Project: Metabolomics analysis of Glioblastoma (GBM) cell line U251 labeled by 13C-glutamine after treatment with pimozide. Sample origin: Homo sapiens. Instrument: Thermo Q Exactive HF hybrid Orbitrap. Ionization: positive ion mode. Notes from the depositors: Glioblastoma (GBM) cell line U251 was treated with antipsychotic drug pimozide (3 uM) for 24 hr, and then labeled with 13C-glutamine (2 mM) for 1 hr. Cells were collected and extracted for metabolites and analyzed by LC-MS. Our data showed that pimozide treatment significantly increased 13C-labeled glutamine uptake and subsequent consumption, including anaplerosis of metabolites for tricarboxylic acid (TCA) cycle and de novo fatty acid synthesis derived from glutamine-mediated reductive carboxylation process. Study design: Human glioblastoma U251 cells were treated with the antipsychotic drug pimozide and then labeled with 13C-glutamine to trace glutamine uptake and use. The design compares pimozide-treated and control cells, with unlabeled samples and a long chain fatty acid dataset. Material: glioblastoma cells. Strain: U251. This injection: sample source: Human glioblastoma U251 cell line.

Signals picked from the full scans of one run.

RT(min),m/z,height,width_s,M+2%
6.85,186.995,1.0e7,1,-
6.85,158.964,5.3e6,1,-
6.85,322.969,4.0e6,1,-
6.85,390.957,2.7e6,1,-
6.85,404.972,2.5e6,1,-
6.85,336.985,2.5e6,1,-
6.85,308.954,2.4e6,1,-
6.85,458.944,1.4e6,1,-
6.85,376.941,1.3e6,1,-
6.85,418.988,1.2e6,1,-
6.85,268.998,2.0e6,1,-
6.85,472.959,1.7e6,1,-
6.86,60.056,9.5e6,1,-
6.86,90.055,1.2e6,1,-
6.87,192.014,3.6e6,3,8
6.87,132.076,1.8e8,3,-
6.87,170.032,2.1e7,2,8
6.87,146.165,7.5e6,6,-
6.87,133.073,2.1e6,3,-
6.87,129.138,1.4e6,9,-
6.87,154.058,1.7e7,3,-
6.87,203.223,1.1e7,15,-
6.87,136.048,8.8e6,3,-
6.87,176.040,5.2e6,4,-
6.87,228.099,1.3e6,4,-
6.90,126.022,6.4e6,3,-
6.90,169.985,3.3e6,3,5
6.90,148.003,2.5e6,3,-
6.90,90.055,6.0e6,3,-
6.90,166.053,1.2e6,4,-
6.91,284.008,1.5e6,3,-
6.91,134.018,6.5e6,3,-
6.91,269.993,1.1e6,2,-
6.92,180.003,2.8e6,3,-
6.92,120.065,1.3e7,3,-
6.92,102.055,1.5e6,3,-
6.92,328.034,1.2e6,3,-
6.93,164.029,1.8e7,3,-
6.93,232.016,1.4e6,3,-
6.93,314.019,3.3e6,3,-
6.93,246.032,2.1e6,3,-
6.93,421.131,1.9e6,2,-
6.93,300.003,2.6e6,3,-
6.94,297.068,1.7e6,4,-
6.94,364.052,1.9e6,4,-
6.95,280.091,9.1e7,4,2
6.95,258.109,7.1e7,3,2
6.95,296.065,1.8e7,4,-
6.95,348.078,1.5e7,4,2
6.95,362.094,1.0e7,4,2
6.95,430.081,3.2e6,4,-
6.95,416.066,2.1e6,4,-
6.95,298.063,1.4e6,3,-
6.95,378.068,1.2e6,4,-
6.95,104.107,1.5e7,3,-
6.97,90.976,3.4e7,11,-
6.97,240.967,3.0e7,10,1
6.97,254.982,1.9e7,10,-
6.97,172.979,1.8e7,10,-
6.97,226.951,1.5e7,10,2
6.97,322.969,6.5e6,9,-
6.97,158.964,6.3e6,10,-
6.97,390.957,4.9e6,8,-
6.97,404.972,4.9e6,9,-
6.97,336.985,4.8e6,9,-
6.97,308.954,3.7e6,9,-
6.97,472.959,3.1e6,8,3
6.97,418.988,2.4e6,8,-
6.97,458.944,2.4e6,9,-
6.97,486.975,2.3e6,8,-
6.97,540.948,1.4e6,8,-
6.97,351.000,1.2e6,9,-
6.97,554.962,1.2e6,8,-
6.97,376.941,2.5e6,9,-
6.97,64.016,1.3e6,13,-
6.99,129.066,3.2e6,3,-
6.99,104.992,3.5e7,11,-
6.99,186.995,1.4e7,10,-
7.00,110.027,1.3e6,3,-
7.00,153.991,1.3e6,3,-
7.00,268.998,3.8e6,10,-
7.01,191.040,3.8e7,3,1
7.01,273.043,6.3e6,3,1
7.01,341.029,6.3e6,3,1
7.01,259.027,4.8e6,3,-
7.01,327.014,4.4e6,3,-
7.01,409.017,2.5e6,3,-
7.01,423.033,2.4e6,3,-
7.01,427.078,1.1e6,2,-
7.01,169.058,3.6e7,3,-
7.01,147.076,3.4e7,3,-
7.01,130.050,1.9e7,3,1
7.01,151.047,3.8e6,3,-
7.01,207.014,3.4e6,3,-
7.01,355.045,2.3e6,3,-
7.01,152.031,2.3e6,3,-
7.01,448.142,1.7e6,3,-
7.01,491.020,1.6e6,3,-
7.01,359.090,1.6e6,2,-
7.01,185.032,1.3e6,3,-
7.10,162.076,1.9e6,2,-
7.13,255.977,1.3e6,3,-
7.13,269.993,2.3e6,3,-
7.13,120.003,1.1e7,3,-
7.14,76.039,6.9e6,3,-
7.15,330.072,2.5e7,3,4
7.15,352.054,1.1e7,3,4
7.15,308.090,3.7e7,2,4
7.15,374.036,7.6e6,3,5
7.15,90.055,2.9e6,3,-
7.15,346.046,1.7e6,2,11
7.15,442.023,1.6e6,3,-
7.15,456.039,1.5e6,3,6
7.15,368.028,1.2e6,3,-
7.17,203.052,4.6e6,3,-
7.18,271.039,1.6e6,3,-
7.18,285.055,1.3e6,3,-
7.18,225.034,2.0e6,3,-
7.24,150.013,5.6e6,3,-
7.25,106.050,8.7e6,3,-
7.25,281.993,1.2e6,5,-
7.26,296.008,1.3e6,5,-
7.26,280.091,1.3e6,4,-
7.27,102.055,5.3e6,3,-
7.27,148.060,1.6e8,3,1
7.27,130.050,3.2e7,3,1
7.27,192.024,2.9e7,3,1
7.27,170.042,8.1e6,3,-
7.27,84.044,5.4e6,3,-
7.27,361.058,5.1e6,2,3
7.27,339.076,3.8e6,2,-
7.27,383.040,3.0e6,3,-
7.27,229.980,1.3e6,4,-
7.27,214.006,7.3e6,4,-
7.27,207.998,4.0e6,3,-
7.29,218.186,1.8e6,16,-
7.34,664.115,1.3e6,3,8
7.35,216.063,1.9e6,3,1
7.40,322.076,5.6e6,3,3
7.40,344.058,2.5e6,3,3
7.42,184.073,6.2e7,4,-
7.42,206.055,1.1e7,4,1
7.42,228.037,1.1e6,4,-
7.43,222.029,3.3e6,3,7
7.43,185.076,3.3e6,4,-
7.43,88.039,1.3e6,3,-
7.43,134.045,2.0e7,3,-
7.43,178.008,3.5e6,3,-
7.49,203.150,1.3e6,5,-
7.54,212.043,2.2e7,3,1
7.54,216.014,2.3e6,3,-
7.54,234.025,2.0e6,3,-
7.62,242.641,1.7e6,5,-
7.67,630.068,2.0e6,3,6
7.67,608.088,7.7e6,3,5
7.72,277.139,3.2e6,3,2
7.76,142.948,2.0e6,5,-
7.77,98.984,1.3e6,3,-
7.79,184.073,3.8e6,5,-
7.80,584.088,1.3e6,4,6
7.82,399.143,1.5e6,7,-
7.85,327.596,1.7e6,7,-
7.86,122.081,1.3e7,5,1
7.88,223.074,5.9e6,3,4
7.88,189.159,5.1e6,5,2
7.94,246.181,1.5e6,7,-
7.96,205.154,1.4e6,6,-
8.01,307.082,7.9e6,3,-
8.01,613.156,3.7e6,4,13
8.04,259.021,1.3e6,5,-
8.06,203.223,2.3e6,13,-
8.09,197.103,1.9e6,3,-
8.11,184.073,1.3e6,2,-
8.43,322.992,1.5e6,4,-
8.44,341.002,2.4e6,6,3
8.54,147.112,4.7e7,3,-
8.54,130.086,1.8e7,3,-
8.54,169.094,1.8e6,4,-
8.54,84.081,1.2e6,3,-
8.63,178.058,3.4e6,4,-
8.64,156.076,6.4e7,4,-
8.64,110.071,8.9e6,4,-
8.67,146.165,1.2e6,110,-
8.68,175.119,9.1e7,5,-
8.75,133.097,1.3e6,4,-
8.79,224.128,5.1e6,1,1
8.80,268.104,1.3e6,2,-
8.81,173.078,1.5e6,3,-
8.81,151.096,1.4e6,3,-
8.91,123.080,2.0e6,18,-
8.91,307.043,1.2e6,3,8
8.93,327.596,1.4e6,3,-
9.13,194.117,5.6e6,17,-
9.20,166.086,8.4e7,4,1
9.20,120.080,3.3e7,4,-
9.20,103.054,3.0e6,4,-
9.20,508.002,2.0e6,131,-
9.24,98.975,2.5e6,76,-
9.30,189.179,1.2e6,5,-
9.31,188.175,1.3e7,5,-
9.31,156.138,1.9e6,27,-
9.44,173.078,1.2e6,17,-
9.45,151.096,1.4e6,28,-
9.57,122.081,3.4e6,75,-
9.59,139.098,1.4e6,12,-
9.68,203.223,5.7e6,92,-
9.77,199.001,1.4e6,9,-
9.78,157.974,1.3e6,9,-
9.79,263.096,1.2e6,3,-
9.95,173.128,4.1e6,6,-
9.96,138.091,1.3e6,188,-
10.00,195.122,1.7e7,6,1
10.00,212.149,2.2e6,5,-
10.00,217.104,1.9e6,9,-
10.02,220.117,1.6e8,3,1
10.02,242.099,6.1e7,4,1
10.02,258.073,1.7e7,6,7
10.02,202.107,2.2e6,3,-
10.03,461.210,2.9e7,3,4
10.03,278.171,2.8e6,4,-
10.04,60.044,4.1e6,357,-
10.16,124.024,3.2e6,42,-
10.18,184.045,5.2e6,41,14
10.18,202.056,2.6e6,43,15
10.18,161.029,1.8e6,41,-
10.19,142.035,4.6e6,45,15
10.19,165.051,3.0e6,37,1
10.23,173.128,2.1e6,5,-
10.36,232.154,1.1e7,4,-
10.68,72.081,1.4e7,7,-
10.69,89.107,1.2e7,7,-
10.81,205.097,1.9e7,4,1
10.81,188.070,1.1e7,4,1
10.87,298.096,2.0e7,3,4
10.90,239.148,1.5e7,7,2
10.90,256.175,8.1e6,7,2
11.06,207.112,4.5e6,6,2
11.19,114.091,1.4e8,4,-
11.19,227.175,1.6e6,3,-
11.19,118.086,1.8e6,546,-
11.20,146.165,4.2e7,27,-
11.21,129.138,4.0e6,28,-
11.22,112.112,1.5e6,27,-
11.25,147.168,3.2e6,28,-
11.51,283.174,2.7e6,4,2
11.51,300.201,1.0e7,4,2
11.89,246.169,1.7e6,4,-
12.06,344.227,5.7e6,3,2
12.20,827.919,1.5e6,3,-
12.20,709.931,1.3e6,3,-
12.21,828.086,1.9e6,3,-
12.23,320.188,6.0e6,12,35
12.25,160.598,3.3e6,14,-
12.37,193.143,1.3e6,5,-
12.52,419.315,1.6e6,4,5
12.53,388.253,3.7e6,3,-
12.54,210.170,1.3e6,10,-
12.58,680.476,1.5e6,8,-
12.60,130.159,3.7e6,16,-
12.63,193.143,3.9e6,10,-
12.64,215.125,1.9e6,9,-
12.78,61.028,1.6e6,27,-
12.86,296.170,2.6e6,4,-
12.97,432.279,2.8e6,3,4
13.27,210.110,2.5e6,3,1
13.27,170.117,2.5e6,3,-
13.27,188.128,1.6e6,3,-
13.34,476.306,2.0e6,3,5
13.68,520.333,1.2e6,3,5
14.11,165.091,1.9e6,11,-
14.11,123.080,1.3e6,13,-
14.15,183.101,1.6e6,12,-
14.34,204.105,2.9e6,3,5
14.61,217.107,2.7e6,4,2
14.61,251.185,9.2e6,8,2
14.91,575.284,1.5e6,3,9
15.19,163.132,6.5e6,5,-
15.19,180.159,1.5e6,5,-
15.20,274.164,2.3e6,4,-
15.31,236.112,1.5e6,4,-
15.40,540.303,1.3e6,2,-
15.57,235.154,1.3e6,7,-
15.91,214.122,9.3e6,6,1
15.92,218.121,2.1e6,4,5
15.97,198.149,7.1e6,2,1
15.97,238.141,6.9e6,2,1
15.97,216.159,5.3e6,2,1
16.01,309.226,1.2e6,7,-
16.03,171.149,5.5e6,4,1
16.24,214.122,5.7e6,5,2
16.25,239.127,1.3e6,3,-
16.29,776.415,1.4e6,2,-
16.31,254.175,1.2e6,3,-
16.46,228.138,1.3e6,6,-
16.61,252.156,6.5e6,2,1
16.61,230.175,5.5e6,2,2
16.61,212.164,4.8e6,2,1
16.61,841.776,1.2e6,11,-
16.67,158.190,3.7e6,11,-
16.72,232.136,2.7e6,6,4
16.73,231.133,2.5e6,3,-
16.78,258.169,1.7e6,6,-
16.99,109.101,2.0e6,3,-
17.13,226.180,3.4e7,2,1
17.13,266.172,2.5e7,2,1
17.13,198.185,1.2e6,2,-
17.14,244.190,5.5e7,2,1
17.14,509.355,1.5e6,1,3
17.17,213.148,2.1e6,7,-
17.17,230.175,4.9e6,4,1
17.17,195.138,3.7e6,6,1
17.31,211.132,1.7e6,3,-
17.37,246.152,8.1e6,7,5
17.51,264.232,4.5e6,7,2
17.60,261.109,2.6e6,3,1
17.64,239.164,6.7e6,3,1
17.64,123.080,4.3e6,3,-
17.64,221.153,1.2e6,3,-
17.66,205.143,2.0e6,3,1
17.66,302.195,1.4e6,5,-
17.85,192.138,5.6e6,3,1
17.86,229.199,1.3e6,5,-
17.87,228.195,9.2e6,5,-
17.87,250.177,5.3e6,5,-
17.87,221.117,2.3e6,3,-
18.05,158.154,3.3e7,2,-
18.05,236.164,1.1e6,3,-
18.11,109.101,2.5e6,2,-
18.12,255.159,3.2e6,2,1
18.12,272.185,3.2e6,2,-
18.13,225.196,1.9e6,2,-
18.13,123.080,1.2e6,4,-
18.19,172.169,1.1e6,3,-
18.24,249.205,2.0e6,4,-
18.27,255.156,2.7e6,3,1
18.30,294.227,1.5e6,2,3
18.40,172.169,1.5e6,2,-
18.53,256.190,1.4e6,2,-
18.53,239.164,1.1e6,4,-
18.63,209.153,1.2e6,3,-
18.67,255.195,2.6e6,4,-
18.70,393.285,1.2e7,2,4
18.70,376.258,2.1e6,1,4
18.84,318.190,5.0e6,3,2
18.87,172.169,1.8e6,3,-
18.97,304.299,1.6e6,3,2
19.04,186.185,4.6e6,2,1
19.14,244.227,2.0e6,2,-
19.15,227.200,6.5e6,3,1
19.15,249.182,1.3e6,3,-
19.19,214.253,8.8e6,16,1
19.32,209.153,1.9e6,2,1
19.43,306.263,3.2e6,2,2
19.45,354.284,1.1e6,2,3
19.69,496.339,1.7e6,2,5
19.75,267.172,1.5e6,3,-
19.78,297.242,1.3e6,3,2
19.82,325.143,1.5e6,2,-
19.92,522.355,1.2e6,3,-
19.96,294.206,2.3e6,2,2
20.02,365.135,1.6e6,2,-
20.12,313.143,6.5e6,2,3
20.12,335.124,2.9e6,2,3
20.12,356.278,1.1e6,2,3
20.13,226.951,1.7e6,74,-
20.13,149.023,1.6e6,2,-
20.13,351.098,1.2e6,3,8
20.27,269.247,3.1e6,3,2
20.27,291.229,1.3e6,3,-
20.28,279.158,5.1e6,3,2
20.28,301.140,2.5e6,3,2
20.29,149.023,2.9e6,3,-
20.95,251.046,1.4e6,2,-
20.95,228.232,3.8e6,2,1
21.02,297.239,1.5e6,2,2
21.03,336.310,4.8e6,2,3
21.03,380.336,1.8e6,2,3
21.03,319.283,1.4e6,2,-
21.54,393.297,1.9e7,6,4
21.54,371.314,1.2e7,5,4
21.54,388.341,5.2e6,5,4
22.11,74.096,8.8e6,1,-
22.11,102.127,7.7e6,1,-
22.11,216.922,4.6e6,1,-
22.11,80.948,3.0e6,1,-
22.11,178.122,1.8e6,1,-
22.11,352.896,1.4e6,1,-
22.11,218.919,1.4e6,1,-
22.11,162.907,1.2e6,1,-
22.11,420.884,1.1e6,0,-
22.11,90.976,3.0e7,1,-
22.11,226.951,2.7e7,1,1
22.11,156.138,2.2e7,1,-
22.11,69.045,1.1e7,1,-
22.11,122.096,1.0e7,1,-
22.11,158.964,9.2e6,1,-
22.11,136.061,8.5e6,1,-
22.11,103.955,8.0e6,1,45
22.11,101.071,6.8e6,1,-
22.11,118.086,6.5e6,1,-
